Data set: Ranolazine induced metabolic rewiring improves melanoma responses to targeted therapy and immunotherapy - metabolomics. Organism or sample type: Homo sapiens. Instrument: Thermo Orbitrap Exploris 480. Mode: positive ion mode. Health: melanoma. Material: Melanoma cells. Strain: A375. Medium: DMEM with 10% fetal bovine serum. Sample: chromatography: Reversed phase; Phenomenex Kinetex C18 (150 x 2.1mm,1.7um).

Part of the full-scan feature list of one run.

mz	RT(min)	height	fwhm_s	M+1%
161.092	4.29	5.0e4	19	-
155.993	4.29	4.8e4	1	-
112.520	4.31	4.2e4	7	-
99.512	4.33	4.3e5	3	-
158.961	4.33	8.2e5	19	-
105.016	4.33	4.3e4	9	-
171.102	4.34	6.4e4	9	-
107.020	4.34	4.1e4	6	-
154.086	4.35	4.1e4	38	-
227.409	4.37	9.3e4	7	-
98.014	4.37	4.3e4	45	-
185.117	4.39	4.8e4	3	-
99.512	4.43	4.7e5	6	-
158.961	4.46	8.3e5	6	-
111.055	4.46	4.3e4	23	-
171.101	4.47	5.0e4	4	-
183.988	4.47	4.2e4	5	-
185.117	4.49	5.1e4	3	-
299.277	4.49	4.7e4	30	-
110.522	4.50	1.5e5	4	-
88.023	4.50	4.5e4	2	-
140.068	4.51	4.3e4	20	-
171.102	4.52	8.2e4	6	-
194.116	4.54	2.7e5	1	-
227.410	4.54	8.7e4	4	-
88.023	4.54	4.0e4	2	-
99.512	4.55	4.7e5	17	-
88.023	4.56	5.5e4	4	-
173.080	4.56	5.2e4	46	-
110.522	4.57	1.2e5	2	-
171.101	4.58	6.6e4	3	-
285.242	4.59	4.6e4	41	-
594.158	4.60	4.2e4	36	-
321.987	4.60	4.0e4	2	-
159.102	4.61	4.5e4	4	-
185.117	4.62	4.4e4	4	-
110.522	4.63	1.1e5	4	-
170.154	4.65	4.6e4	32	-
227.410	4.65	7.9e4	3	-
171.102	4.65	7.1e4	5	-
110.522	4.67	8.3e4	3	-
185.117	4.67	4.9e4	6	-
88.023	4.69	7.0e4	6	-
243.195	4.70	4.3e4	40	-
88.023	4.71	5.8e4	2	-
88.023	4.74	5.9e4	2	-
183.988	4.76	4.1e4	15	-
225.149	4.77	4.3e4	24	-
110.522	4.78	7.5e4	3	-
88.023	4.78	6.1e4	2	-
185.117	4.78	4.8e4	5	-
171.102	4.81	7.3e4	12	-
227.411	4.82	8.0e4	8	-
110.522	4.82	7.0e4	3	-
113.547	4.83	4.1e4	2	-
241.607	4.84	4.3e4	6	-
88.023	4.86	6.5e4	5	-
185.117	4.88	5.2e4	4	-
99.512	4.89	4.6e5	12	-
110.522	4.90	8.2e4	5	-
536.166	4.90	4.5e4	17	-
88.023	4.91	6.6e4	2	-
171.102	4.92	6.1e4	2	-
158.961	4.92	9.2e5	31	-
110.522	4.93	5.9e4	1	-
99.014	4.93	1.6e5	9	-
88.023	4.93	5.9e4	1	-
99.014	4.95	1.6e5	2	-
90.008	4.96	1.4e5	3	-
